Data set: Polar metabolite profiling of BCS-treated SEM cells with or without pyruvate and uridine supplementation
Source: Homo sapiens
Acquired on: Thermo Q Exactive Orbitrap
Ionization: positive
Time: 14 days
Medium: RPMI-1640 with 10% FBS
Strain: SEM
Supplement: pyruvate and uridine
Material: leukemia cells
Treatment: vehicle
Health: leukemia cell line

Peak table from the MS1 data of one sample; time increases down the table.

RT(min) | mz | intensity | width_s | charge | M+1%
18.49 | 480.854 | 1.7e5 | 12 | - | -
18.49 | 268.901 | 1.5e5 | 12 | - | -
18.49 | 546.802 | 1.5e5 | 12 | - | -
18.49 | 228.909 | 1.2e5 | 12 | - | -
18.49 | 399.248 | 1.2e5 | 104 | - | -
18.49 | 144.921 | 9.3e4 | 9 | - | -
18.49 | 280.161 | 5.8e4 | 101 | - | -
18.49 | 398.843 | 5.8e4 | 6 | - | -
18.49 | 280.135 | 4.2e4 | 11 | - | -
18.49 | 144.918 | 4.1e4 | 8 | - | -
18.49 | 537.165 | 4.0e4 | 93 | - | -
18.51 | 584.755 | 1.9e5 | 8 | - | -
18.51 | 518.785 | 1.5e5 | 8 | - | -
18.51 | 186.918 | 1.5e5 | 11 | - | -
18.51 | 144.933 | 1.2e5 | 9 | - | -
18.51 | 690.714 | 9.3e4 | 6 | - | -
18.51 | 668.737 | 8.4e4 | 8 | - | -
18.51 | 646.754 | 8.1e4 | 8 | - | -
18.51 | 624.770 | 5.8e4 | 6 | - | -
18.51 | 624.744 | 5.7e4 | 6 | - | -
18.51 | 730.735 | 5.1e4 | 8 | - | -
18.51 | 686.769 | 5.0e4 | 6 | - | -
18.51 | 123.091 | 4.2e4 | 93 | - | -
18.51 | 664.788 | 4.0e4 | 8 | - | -
18.54 | 176.875 | 6.4e5 | 5 | - | -
18.54 | 372.827 | 5.0e5 | 9 | - | -
18.54 | 412.820 | 3.8e5 | 9 | - | -
18.54 | 478.792 | 2.5e5 | 9 | - | -
18.54 | 308.855 | 1.4e5 | 11 | - | -
18.54 | 434.827 | 1.3e5 | 9 | - | -
18.54 | 80.049 | 1.2e5 | 105 | - | -
18.54 | 456.810 | 1.1e5 | 9 | - | -
18.54 | 534.760 | 1.1e5 | 8 | - | -
18.54 | 496.829 | 9.8e4 | 9 | - | -
18.54 | 540.793 | 8.1e4 | 8 | - | -
18.54 | 562.772 | 7.4e4 | 8 | - | -
18.54 | 558.826 | 6.6e4 | 9 | - | -
18.54 | 518.809 | 6.2e4 | 8 | - | -
18.54 | 218.110 | 6.2e4 | 104 | - | -
18.54 | 602.791 | 5.5e4 | 8 | - | -
